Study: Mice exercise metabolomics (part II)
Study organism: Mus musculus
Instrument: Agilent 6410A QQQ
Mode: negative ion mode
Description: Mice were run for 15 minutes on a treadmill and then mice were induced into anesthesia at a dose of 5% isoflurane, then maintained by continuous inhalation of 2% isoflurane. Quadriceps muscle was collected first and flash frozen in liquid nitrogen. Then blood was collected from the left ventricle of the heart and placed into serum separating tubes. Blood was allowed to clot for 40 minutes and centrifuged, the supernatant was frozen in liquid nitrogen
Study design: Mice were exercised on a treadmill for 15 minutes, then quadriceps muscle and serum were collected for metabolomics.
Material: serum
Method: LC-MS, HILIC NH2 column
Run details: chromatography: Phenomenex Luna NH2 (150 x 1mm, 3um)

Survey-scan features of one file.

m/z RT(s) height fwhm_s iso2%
257.926 1246 1.8e3 9 -
639.037 1246 1.0e3 72 -
211.934 1246 8.7e2 4 -
255.825 1247 1.5e3 14 -
115.080 1247 9.8e2 85 -
415.543 1247 8.7e2 8 -
198.955 1247 8.6e2 5 -
430.967 1248 2.0e3 8 -
171.141 1248 1.1e3 17 -
370.872 1248 1.1e3 43 -
260.923 1248 8.9e2 25 -
395.869 1248 8.5e2 6 -
299.821 1248 8.3e2 9 -
448.006 1249 1.1e3 7 -
272.889 1251 1.6e3 8 -
338.900 1251 9.6e2 19 -
209.938 1252 2.1e3 58 -
248.977 1252 1.4e3 88 -
209.071 1252 9.4e2 38 -
256.975 1252 9.3e2 6 -
199.809 1252 8.7e2 27 -
404.061 1253 9.5e2 6 -
318.515 1254 1.4e3 18 -
456.998 1254 8.7e2 9 -
257.825 1255 1.6e3 38 -
461.269 1255 9.9e2 9 -
174.963 1256 2.1e3 8 -
289.917 1256 1.0e3 10 -
221.849 1256 9.8e2 9 -
290.911 1256 9.0e2 13 -
256.244 1256 8.0e2 6 -
338.997 1257 2.8e3 16 -
477.266 1257 1.1e3 22 -
134.898 1257 9.6e2 16 -
287.918 1258 2.2e3 13 -
255.826 1258 1.7e3 40 -
325.022 1258 1.1e3 10 -
635.359 1258 1.0e3 57 -
297.830 1259 1.7e3 10 -
325.024 1259 1.2e3 49 -
366.893 1260 1.6e3 49 -
318.518 1260 1.2e3 46 -
292.896 1261 2.7e3 42 -
160.847 1261 1.6e3 18 -
503.279 1261 1.5e3 11 -
199.811 1261 9.7e2 24 -
197.812 1262 2.2e3 42 -
256.239 1262 1.2e3 19 -
219.850 1263 1.4e3 31 -
489.281 1264 1.5e3 58 -
196.908 1264 1.5e3 51 -
289.914 1264 1.1e3 19 -
352.861 1264 1.1e3 53 -
274.889 1264 1.0e3 11 -
283.269 1265 2.0e3 34 -
403.559 1265 1.7e3 15 -
285.104 1265 1.3e3 41 -
208.076 1265 1.1e3 72 -
211.937 1265 1.0e3 18 -
221.850 1265 9.1e2 29 -
398.865 1265 8.8e2 10 -
272.891 1266 1.5e3 9 -
260.925 1266 1.1e3 45 -
198.958 1266 1.1e3 53 -
59.017 1267 9.7e2 34 -
176.050 1268 1.7e3 26 -
311.913 1268 1.5e3 24 -
427.551 1268 1.4e3 11 -
143.111 1268 1.3e3 28 -
184.989 1268 1.2e3 10 -
477.264 1268 9.5e2 5 -
256.242 1268 9.0e2 27 -
249.044 1269 1.8e3 71 -
156.950 1269 1.3e3 26 -
338.994 1270 2.2e3 5 -
287.915 1270 2.1e3 8 -
461.277 1270 9.5e2 20 -
285.103 1271 1.2e3 34 -
297.826 1272 1.9e3 30 -
219.851 1272 1.4e3 29 -
313.914 1272 1.3e3 30 -
339.004 1274 1.9e3 9 -
160.849 1274 1.3e3 5 -
442.871 1274 8.7e2 44 -
417.535 1275 1.9e3 10 -
289.912 1275 1.1e3 14 -
836.071 1275 8.6e2 9 -
407.546 1276 1.5e3 8 -
134.897 1276 1.1e3 6 -
449.293 1276 8.3e2 49 -
171.144 1276 8.1e2 13 -
272.892 1277 1.1e3 9 -
143.114 1277 1.0e3 12 -
397.869 1277 9.5e2 41 -
329.928 1277 8.9e2 41 -
417.539 1278 1.5e3 8 -
116.967 1278 8.1e2 22 -
115.083 1280 8.7e2 14 -
211.935 1281 9.3e2 30 -
174.962 1282 2.1e3 12 -
195.815 1282 1.8e3 61 -
261.062 1282 1.6e3 75 -
276.937 1282 1.2e3 79 -
487.287 1283 2.1e3 92 -
287.918 1283 2.1e3 18 -
290.911 1283 8.9e2 18 -
287.915 1284 2.5e3 12 -
503.282 1284 1.6e3 16 47
997.022 1284 9.7e2 8 -
314.911 1285 2.2e3 92 -
257.932 1285 2.0e3 17 -
283.272 1285 1.9e3 8 -
297.829 1285 1.6e3 17 -
426.031 1285 8.7e2 6 -
259.926 1286 1.6e3 38 -
214.919 1287 2.2e3 68 -
335.906 1287 1.8e3 69 -
196.907 1287 1.6e3 22 -
160.845 1287 1.6e3 12 -
199.809 1287 9.7e2 17 -
338.998 1288 1.8e3 6 -
257.827 1288 1.7e3 8 -
162.843 1288 1.7e3 36 -
160.849 1288 1.3e3 11 -
299.825 1288 1.3e3 43 -
461.277 1288 1.1e3 23 -
211.939 1288 8.8e2 8 -
274.884 1289 1.1e3 51 -
289.912 1289 1.0e3 8 -
221.845 1289 9.6e2 13 -
331.923 1289 9.4e2 67 -
173.960 1291 2.2e3 14 -
337.903 1291 1.8e3 74 -
503.279 1291 1.2e3 43 -
177.042 1291 8.7e2 22 -
257.928 1292 2.0e3 44 -
461.267 1292 1.0e3 12 -
209.068 1292 8.2e2 23 -
171.145 1293 1.1e3 6 -
272.887 1294 1.6e3 21 -
456.836 1295 1.3e3 26 -
275.023 1295 1.1e3 57 -
489.277 1295 1.1e3 13 -
176.050 1296 1.8e3 48 -
414.880 1296 1.4e3 33 -
259.923 1296 1.4e3 7 -
558.068 1297 2.3e3 16 -
406.546 1297 1.6e3 17 -
184.988 1297 1.6e3 10 -
372.974 1297 1.3e3 22 -
318.514 1297 1.2e3 21 -
476.844 1297 8.5e2 13 -
294.995 1297 8.5e2 11 -
199.004 1298 1.2e3 9 -
134.051 1298 9.5e2 9 -
338.996 1299 2.0e3 28 -
583.968 1299 1.8e3 10 -
395.872 1299 1.2e3 33 -
1034.968 1299 1.1e3 10 -
543.946 1300 3.0e3 14 -
643.935 1300 2.9e3 9 28
549.954 1300 2.5e3 14 -
1012.985 1300 2.4e3 9 -
587.961 1300 1.7e3 8 -
397.869 1300 1.5e3 13 -
516.978 1300 1.5e3 9 -
370.874 1300 1.2e3 95 -
504.001 1300 1.0e3 7 -
591.955 1300 9.7e2 8 -
721.910 1300 9.1e2 9 -
366.921 1300 8.9e2 10 -
340.942 1300 8.8e2 10 -
639.033 1300 8.5e2 11 -
654.026 1300 8.2e2 8 -
880.024 1300 8.1e2 182 -
609.964 1301 1.2e3 12 -
625.932 1301 1.2e3 9 -
687.939 1301 9.5e2 11 -
194.912 1302 2.9e3 27 -
521.008 1302 1.6e3 9 -
513.981 1302 1.3e3 12 -
504.006 1302 1.1e3 9 -
578.821 1302 1.1e3 23 -
448.007 1303 2.3e3 13 -
352.864 1303 1.4e3 21 -
422.538 1303 1.3e3 10 -
156.952 1303 1.0e3 6 -
414.540 1303 9.1e2 15 -
294.895 1303 9.0e2 21 -
119.035 1304 2.0e3 16 -
354.961 1304 1.8e3 14 -
414.883 1304 1.3e3 10 -
293.897 1304 1.0e3 24 -
473.851 1304 9.9e2 22 -
380.909 1304 8.2e2 16 -
422.532 1305 1.6e3 8 -
518.854 1305 1.2e3 33 -
332.922 1306 1.5e3 90 -
287.920 1306 1.5e3 10 -
248.981 1306 1.0e3 10 -
